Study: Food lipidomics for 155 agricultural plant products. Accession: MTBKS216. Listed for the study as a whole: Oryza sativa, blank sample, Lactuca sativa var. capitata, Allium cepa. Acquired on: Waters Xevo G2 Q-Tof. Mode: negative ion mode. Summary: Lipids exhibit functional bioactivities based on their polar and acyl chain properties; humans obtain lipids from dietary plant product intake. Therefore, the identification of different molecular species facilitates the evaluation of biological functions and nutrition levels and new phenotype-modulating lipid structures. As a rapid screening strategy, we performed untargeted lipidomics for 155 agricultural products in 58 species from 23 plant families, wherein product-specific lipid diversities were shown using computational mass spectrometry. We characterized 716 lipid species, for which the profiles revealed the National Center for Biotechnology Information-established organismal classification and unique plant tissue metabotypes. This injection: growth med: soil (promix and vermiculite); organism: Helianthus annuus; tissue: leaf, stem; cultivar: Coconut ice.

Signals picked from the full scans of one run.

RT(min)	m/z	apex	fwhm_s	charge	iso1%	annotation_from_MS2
5.02	892.6568	1.2e3	4	1	37
5.02	695.4669	1.1e3	14	-	-
5.03	875.6672	2.7e3	5	1	40
5.03	891.6540	2.1e3	5	-	-
5.03	828.6554	2.0e3	5	1	69
5.03	997.5148	1.3e3	12	-	-
5.03	988.6422	1.2e3	4	1	69
5.04	864.6334	3.9e3	5	-	-
5.04	926.6287	1.5e3	4	1	38
5.04	867.6314	9.2e2	3	-	-
5.05	874.6627	4.7e3	5	-	-
5.05	954.5326	2.3e3	6	1	49
5.06	503.4112	5.9e3	4	1	41
5.06	770.5696	2.6e3	5	1	50
5.06	866.6316	2.1e3	4	-	-
5.06	671.4664	1.3e3	20	-	-
5.06	829.6585	9.8e2	2	-	-
5.06	865.6392	2.1e3	5	-	-
5.06	180.8405	9.1e2	5	-	-
5.06	953.5300	2.8e3	7	-	-
5.08	178.8426	1.5e3	8	-	-
5.09	971.5259	1.5e3	8	-	-
5.10	109.0408	9.4e2	2	-	-
5.11	834.6240	7.4e2	3	-	-
5.11	693.4506	9.2e2	3	-	-
5.12	970.5261	2.4e3	10	-	-
5.12	533.4545	1.1e3	3	-	-
5.12	858.6182	7.4e2	3	-	-
5.13	610.5652	1.0e3	3	-	-
5.14	158.9743	9.3e2	4	-	-
5.14	609.5588	2.0e3	3	-	-
5.14	969.5239	3.0e3	10	-	-
5.15	803.6267	7.6e2	3	-	-
5.15	802.6334	1.8e3	2	-	-
5.15	883.5383	7.6e2	2	1	66
5.16	689.5675	1.1e3	3	-	-
5.16	716.5884	7.9e2	2	-	-
5.17	812.5702	1.8e3	2	1	58
5.17	653.5990	8.0e2	4	-	-
5.17	698.5950	3.1e3	6	1	42
5.17	652.5878	1.8e3	4	-	-
5.19	395.3896	5.5e3	5	1	30
5.21	1287.9236	6.1e3	5	1	102
5.21	954.5356	4.1e3	8	1	61
5.21	1290.9266	1.9e3	5	1	32
5.21	989.5012	1.7e3	7	-	-
5.21	929.5084	1.4e3	10	1	56
5.21	991.5071	9.8e2	10	-	-
5.21	981.5410	8.7e2	9	1	80
5.24	937.5343	3.2e5	7	1	76
5.24	951.5518	8.6e3	7	1	73
5.24	927.5038	2.0e3	8	-	-
5.24	937.8012	1.5e3	8	-	-
5.27	987.5575	9.0e2	11	-	-
5.29	888.6784	8.0e3	6	1	42
5.29	1051.5134	3.5e3	11	1	90
5.29	889.6783	3.4e3	9	1	32
5.29	842.6719	3.2e3	8	1	44
5.29	976.5591	2.2e3	11	-	-
5.29	975.5624	1.9e3	11	-	-
5.29	1002.6549	1.2e3	6	-	-
5.29	989.5603	1.0e3	5	-	-
5.31	978.5594	8.5e2	9	-	-
5.32	878.6488	1.7e3	4	-	-
5.32	905.6748	1.3e3	9	-	-
5.37	997.5550	3.5e3	4	1	75
5.37	879.6420	2.5e3	8	1	72
5.37	690.5767	7.7e2	4	-	-
5.39	862.6563	1.9e3	4	1	73
5.39	671.4695	1.2e3	4	1	32
5.39	180.8395	1.1e3	6	-	-
5.39	986.6621	7.1e2	4	1	76
5.40	872.6826	3.8e3	4	1	43
5.40	873.6862	1.8e3	4	-	-
5.41	158.9762	1.2e3	7	-	-
5.41	536.4788	9.1e2	3	-	-
5.41	699.5911	3.2e3	3	1	50
5.41	672.5707	2.4e3	4	1	58
5.41	535.4741	1.3e3	6	-	-
5.42	924.6414	8.7e2	5	1	72
5.42	796.5787	2.4e3	4	1	66
5.42	671.4625	1.1e3	2	-	-
5.42	702.5823	3.6e3	4	1	42
5.42	826.5886	2.2e3	4	1	63
5.42	178.8423	2.1e3	6	-	-
5.42	695.4648	1.1e3	9	-	-
5.42	764.5753	7.2e2	4	-	-
5.43	682.6005	4.9e3	4	1	60
5.43	729.6004	3.1e3	4	-	-
5.43	674.5732	9.4e2	4	-	-
5.43	712.6117	3.4e3	5	1	54
5.43	666.6042	1.8e3	4	1	39
5.44	667.6049	1.0e3	2	-	-
5.44	176.8435	1.7e3	7	-	-
5.44	671.4698	1.1e3	4	1	45
5.44	828.5818	8.1e2	5	-	-
5.44	765.6182	2.8e3	5	-	-
5.44	939.5293	1.0e3	4	-	-
5.44	877.6429	9.8e2	1	-	-
5.45	974.7275	9.1e2	4	-	-
5.45	811.6261	3.5e3	4	1	47
5.46	766.6208	1.8e3	4	1	33
5.47	695.4724	7.4e2	5	-	-
5.47	672.5792	8.0e2	2	-	-
5.48	868.6258	1.3e3	4	-	-
5.48	810.6020	8.1e2	5	-	-
5.48	892.6649	1.9e3	4	-	-
5.48	997.5554	1.2e3	3	-	-
5.48	1000.7362	1.2e3	5	1	78
5.48	409.4114	7.1e2	4	-	-
5.49	100.9342	1.1e3	2	-	-
5.49	109.0405	8.9e2	9	-	-
5.49	995.5816	7.2e2	2	1	76
5.49	919.6915	7.1e2	4	1	80
5.49	902.6944	2.9e3	3	1	53
5.49	867.6365	1.7e3	4	-	-
5.49	894.6620	8.4e2	4	1	59
5.51	178.8414	1.6e3	8	-	-
5.51	879.6425	8.6e2	7	1	59
5.52	856.6908	1.3e3	4	1	39
5.53	798.6029	3.4e3	8	1	65
5.53	976.5603	1.7e3	6	-	-
5.53	942.5618	7.1e2	6	-	-
5.54	937.5352	4.9e4	5	1	80
5.54	977.5606	1.8e3	5	-	-
5.54	989.5060	9.2e2	7	-	-
5.54	1005.5288	7.5e2	6	-	-
5.56	954.5291	2.6e3	6	1	62
5.56	1051.5202	2.5e3	7	1	85
5.56	975.5637	1.3e3	7	-	-
5.56	952.5559	8.5e2	4	-	-
5.57	927.5055	1.5e3	7	1	47
5.58	531.4415	3.5e3	5	1	36
5.58	872.6792	9.3e2	5	-	-
5.58	928.5058	8.0e2	3	-	-
5.63	871.6172	1.2e3	3	-	-
5.64	882.6535	4.6e3	7	1	41
5.64	561.4913	9.1e2	5	-	-
5.64	898.6544	7.3e2	6	-	-
5.65	881.6523	8.1e3	5	1	64
5.66	840.6046	4.2e3	6	1	64
5.66	810.6012	7.9e2	7	1	40
5.66	766.6334	7.7e2	6	-	-
5.68	726.6258	1.5e4	5	1	54	C43H84NO7-
5.68	680.6196	1.0e4	5	1	42	C42H83NO5 [M-H]-
5.68	716.5985	6.8e3	6	1	40	C42H83NO5 [M+Cl]-
5.68	743.6173	5.5e3	6	1	52
5.68	696.6124	3.3e3	5	1	52
5.68	778.5888	1.8e3	6	1	50
5.68	794.6198	7.3e2	4	1	46
5.75	916.7100	5.2e3	5	1	51
5.75	824.6179	3.5e3	5	1	46
5.75	797.6083	1.2e3	8	-	-
5.75	909.6867	7.6e2	3	-	-
5.76	423.4212	1.0e4	5	1	31
5.76	968.6726	1.2e3	6	1	54
5.76	1030.6889	9.7e2	5	-	-
5.77	870.7031	3.4e3	5	1	47
5.77	906.6800	3.1e3	5	1	56
5.77	933.6979	1.9e3	5	1	56
5.79	1073.7341	1.4e3	5	1	51
5.80	869.6519	2.1e3	4	-	-
5.80	109.0407	9.8e2	5	-	-
5.81	812.6188	3.0e3	5	1	52
5.81	870.6517	1.9e3	3	-	-
5.82	1079.7355	1.1e3	3	-	-
5.83	886.6500	7.7e2	5	-	-
5.83	881.6527	3.4e3	4	1	54
5.83	1079.7435	1.4e3	5	1	80
5.85	695.4666	8.9e2	5	-	-
5.85	745.6350	1.2e3	5	1	41
5.85	682.6314	1.0e3	3	-	-
5.86	857.6502	3.4e3	5	-	-
5.86	718.6123	1.4e3	4	1	70
5.86	729.6452	1.4e3	3	-	-
5.86	842.6154	1.3e3	4	-	-
5.87	178.8415	1.5e3	23	-	-
5.87	519.5221	8.6e2	2	-	-
5.87	858.6542	2.3e3	4	-	-
5.87	158.9753	9.9e2	13	-	-
5.87	682.6388	7.8e2	2	-	-
5.88	563.5055	2.5e3	4	1	40
5.89	728.6386	2.5e3	8	-	-
5.89	912.6700	8.0e2	3	1	60
5.89	900.7143	7.8e2	3	-	-
5.89	870.6212	7.3e2	5	-	-
5.91	748.6600	8.4e2	5	-	-
5.92	824.6055	2.5e3	6	1	53
5.92	730.6117	1.5e3	6	-	-
5.92	710.6312	1.5e4	4	1	43	C43H84NO6-
5.92	727.6212	3.6e3	7	-	-
5.92	664.6271	2.6e3	4	1	44
5.92	749.6491	9.8e2	3	-	-
5.92	730.6251	9.7e2	5	-	-
5.92	757.6257	7.2e2	6	-	-
5.93	700.6044	3.0e3	6	1	51
5.93	740.6418	2.1e3	4	1	37
5.93	100.9331	1.2e3	13	1	12
5.93	762.5953	1.1e3	5	1	39
5.93	671.4741	8.0e2	7	-	-
5.95	1027.7516	7.0e2	7	1	79
5.96	883.6671	8.5e3	5	1	50
5.97	873.6411	1.2e3	4	1	79
5.97	900.6608	8.6e2	6	1	71
5.99	176.8443	8.4e2	15	-	-
5.99	158.9745	7.5e2	5	-	-
6.00	845.6464	1.7e3	7	-	-
6.03	826.6333	1.0e4	7	1	52	PE 42:2, C47H90NO8P [M-H]-
6.03	846.6513	1.3e3	6	-	-
6.04	857.6511	3.0e3	4	1	48
6.05	517.4623	1.4e4	4	1	33	C34H61O3-
6.08	559.4726	2.1e3	5	1	42
6.09	871.5736	7.2e2	8	1	29
6.11	869.5600	3.3e3	5	1	87
6.11	712.6457	1.6e3	4	1	49
6.12	671.4627	9.5e2	20	1	51
6.13	764.6124	1.2e3	7	1	62
6.14	1003.7391	1.7e3	5	1	64
6.17	859.6659	9.5e3	6	1	57
6.18	724.6444	1.6e3	4	1	46
6.18	771.6438	1.2e3	6	-	-
6.18	849.6380	1.2e3	7	-	-
6.18	725.6379	1.2e3	4	-	-
6.18	772.6571	8.2e2	4	-	-
6.19	754.6569	2.7e3	6	1	65
6.19	744.6261	1.7e3	5	-	-
6.19	708.6487	1.5e3	5	1	42
6.19	745.6272	1.5e3	4	-	-
6.19	868.6364	9.5e2	5	-	-
6.19	870.6217	8.2e2	5	1	49
6.20	869.6315	9.9e2	4	-	-
6.20	1030.7612	9.3e2	5	-	-
6.23	944.7416	9.7e2	3	1	57
6.24	1029.7549	1.3e3	4	-	-
6.24	915.6809	9.7e2	3	-	-
6.24	693.4609	8.0e2	4	-	-
6.26	914.6820	1.7e3	7	1	71
6.26	109.0417	1.2e3	2	-	-
6.27	840.6477	1.9e3	5	1	56
6.27	885.6792	1.3e3	6	-	-
6.28	869.5592	7.8e2	3	-	-
6.29	671.4661	1.4e3	7	-	-
6.29	886.6825	1.0e3	6	-	-
6.29	695.4657	9.6e2	3	-	-
6.31	451.4516	4.5e3	5	1	36
6.32	1057.7614	7.1e2	5	-	-
6.32	176.8437	8.8e2	11	-	-
6.33	531.4778	1.8e3	5	1	37
6.33	693.4488	9.7e2	11	1	44
6.34	176.8401	7.9e2	2	-	-
6.38	915.6860	7.4e2	8	-	-
6.39	1006.7628	4.4e3	5	-	-
6.39	756.6591	7.2e2	6	-	-
6.39	672.4704	9.2e2	4	1	35
6.41	1007.7633	1.9e3	4	1	30
6.41	1005.7581	7.0e3	5	-	-
6.41	728.6314	7.1e2	5	-	-
6.42	739.6627	1.4e3	5	-	-
6.43	755.6565	7.6e2	4	-	-
6.44	738.6606	2.3e3	5	-	-
6.44	695.4627	1.2e3	4	-	-
6.44	693.4426	7.8e2	3	1	38
6.47	1031.7770	1.3e3	4	1	55
6.47	854.6513	7.5e2	3	-	-
6.49	695.4709	1.1e3	5	-	-
6.52	854.6701	1.6e3	3	1	43
6.52	178.8425	1.5e3	23	-	-
6.53	176.8433	1.0e3	17	-	-
6.57	545.4937	1.7e4	5	1	37	C36H65O3-
6.57	608.4887	1.0e3	4	1	40
6.59	608.4828	1.1e3	5	-	-
6.61	669.4495	8.4e2	11	-	-
6.64	158.9761	1.0e3	23	-	-
6.64	887.7006	1.6e3	4	1	56
6.64	693.4511	9.8e2	11	-	-
6.66	671.4655	1.8e3	29	-	-
6.68	672.4728	1.2e3	2	1	29
6.69	1444.9346	7.7e2	8	-	-
6.70	1007.7843	7.3e2	2	1	45
6.73	178.8439	1.5e3	5	-	-
6.75	693.4511	1.2e3	8	-	-
6.76	176.8440	9.1e2	13	-	-
6.79	1443.9447	7.0e2	2	-	-
6.81	1033.7932	1.3e3	5	1	63
6.81	695.4601	1.3e3	6	-	-
6.84	158.9776	7.9e2	1	-	-
6.84	559.5126	7.8e2	4	-	-
6.86	479.4843	2.7e3	5	1	42
6.89	862.6174	5.0e3	5	1	63
6.92	695.4663	1.3e3	8	1	42
6.93	178.8415	1.6e3	39	-	-
6.94	669.4412	7.3e2	1	-	-
6.96	863.6076	9.3e2	1	-	-
6.97	1445.9356	7.8e2	12	-	-
7.00	100.9333	1.5e3	11	-	-
7.01	158.9746	9.3e2	21	-	-
7.03	793.6014	1.0e3	3	-	-
7.04	109.0393	9.4e2	6	-	-
7.05	695.4623	1.5e3	33	1	38
7.06	573.5230	2.2e3	4	-	-
7.07	794.6185	8.0e2	6	-	-
7.07	574.5265	8.2e2	5	1	36
7.11	672.4636	8.3e2	10	-	-
7.11	693.4476	1.4e3	25	-	-
7.12	178.8434	1.0e3	2	-	-
7.17	671.4632	1.7e3	19	-	-
7.21	669.4435	7.5e2	5	1	35
7.22	671.4622	1.5e3	8	-	-
7.25	100.9358	9.0e2	3	-	-
7.30	672.4688	9.0e2	6	-	-
7.36	507.5142	1.2e3	5	-	-
7.37	178.8414	1.3e3	6	-	-
7.38	158.9747	9.3e2	21	-	-
7.47	669.4519	9.0e2	7	-	-
7.48	672.4658	9.2e2	2	-	-
7.52	943.7596	1.3e3	5	-	-
7.52	669.4434	7.7e2	3	-	-
7.53	695.4590	1.2e3	2	-	-
7.53	178.8417	1.5e3	8	-	-
7.54	944.7604	9.2e2	4	-	-
7.54	693.4506	1.0e3	8	-	-
7.55	176.8428	1.2e3	12	-	-
7.56	180.8386	9.6e2	2	-	-
7.56	158.9754	7.7e2	6	-	-
7.58	695.4651	1.4e3	18	-	-
7.58	791.3998	8.0e2	1	-	-
7.59	671.4656	1.8e3	64	1	45
7.61	693.4523	8.4e2	3	-	-
7.63	109.0397	1.0e3	5	-	-
7.64	669.4503	8.2e2	11	-	-
7.65	672.4695	7.2e2	6	-	-
7.74	176.8445	8.2e2	5	-	-
7.76	561.5599	1.1e3	5	1	45
7.76	158.9751	1.0e3	7	-	-
7.78	696.4696	7.1e2	3	-	-
7.79	672.4639	8.7e2	2	-	-
7.82	748.6155	5.5e3	6	1	54
7.84	750.6201	1.3e3	6	-	-
7.86	749.6190	2.6e3	6	-	-
7.88	158.9729	8.5e2	3	-	-
7.90	178.8423	1.7e3	6	-	-
7.93	695.4567	9.9e2	2	-	-
7.93	1117.8757	7.4e2	5	1	87
7.96	972.7917	1.7e3	4	1	27
7.98	971.7874	1.7e3	4	-	-
8.00	669.4503	7.3e2	9	-	-
8.01	695.4642	1.7e3	19	-	-
8.04	693.4411	1.3e3	2	-	-
8.05	180.8393	7.6e2	12	-	-
8.06	158.9767	8.4e2	5	-	-
8.08	672.4765	7.1e2	3	1	43
8.20	158.9747	8.6e2	3	-	-
8.22	590.5980	7.2e2	4	-	-
8.22	696.4706	7.5e2	8	-	-
8.24	589.5934	1.4e3	5	-	-
8.27	180.8390	9.3e2	3	-	-
8.31	695.4648	1.2e3	9	-	-
8.31	669.4485	7.6e2	12	-	-
8.33	100.9337	1.3e3	12	-	-
8.36	176.8461	9.4e2	2	-	-
8.37	696.4691	8.4e2	5	-	-
8.44	693.4499	1.0e3	34	-	-
8.47	672.4682	7.6e2	8	-	-
8.48	671.4616	1.8e3	13	-	-
8.49	695.4708	9.3e2	2	-	-
8.49	158.9758	9.2e2	12	-	-
8.53	176.8439	1.2e3	6	-	-
8.53	669.4502	8.2e2	8	-	-
8.54	696.4658	8.1e2	2	1	53
8.61	937.5317	1.4e3	2	1	40
8.63	176.8410	7.9e2	4	-	-
8.65	100.9338	1.2e3	1	-	-
8.68	671.4682	1.2e3	3	1	67
8.69	176.8449	8.3e2	3	-	-
8.72	669.4520	8.1e2	4	-	-
8.75	671.4655	1.4e3	5	-	-
8.79	158.9754	8.1e2	2	-	-
8.79	669.4482	7.6e2	5	1	39
8.82	178.8436	1.3e3	3	-	-
8.84	695.4653	1.3e3	23	-	-
8.89	176.8418	1.1e3	2	-	-
8.92	693.4511	7.9e2	4	-	-
8.95	180.8402	9.5e2	1	-	-
8.97	672.4673	8.2e2	3	-	-
8.99	693.4517	9.5e2	5	-	-
9.01	109.0410	9.6e2	4	-	-
9.05	671.4643	1.3e3	3	-	-
9.06	693.4558	8.1e2	2	-	-
9.08	180.8415	7.2e2	5	-	-
9.10	693.4479	1.0e3	4	1	38
9.12	158.9752	1.1e3	4	-	-
9.12	669.4555	7.4e2	5	-	-
9.15	693.4600	8.2e2	5	-	-
9.20	672.4708	7.4e2	16	-	-
9.28	176.8439	1.2e3	8	-	-
9.30	180.8362	7.6e2	2	-	-
9.33	178.8421	2.1e3	30	-	-
9.37	176.8426	9.3e2	3	-	-
9.42	669.4521	7.3e2	3	-	-
9.47	176.8420	1.1e3	4	-	-
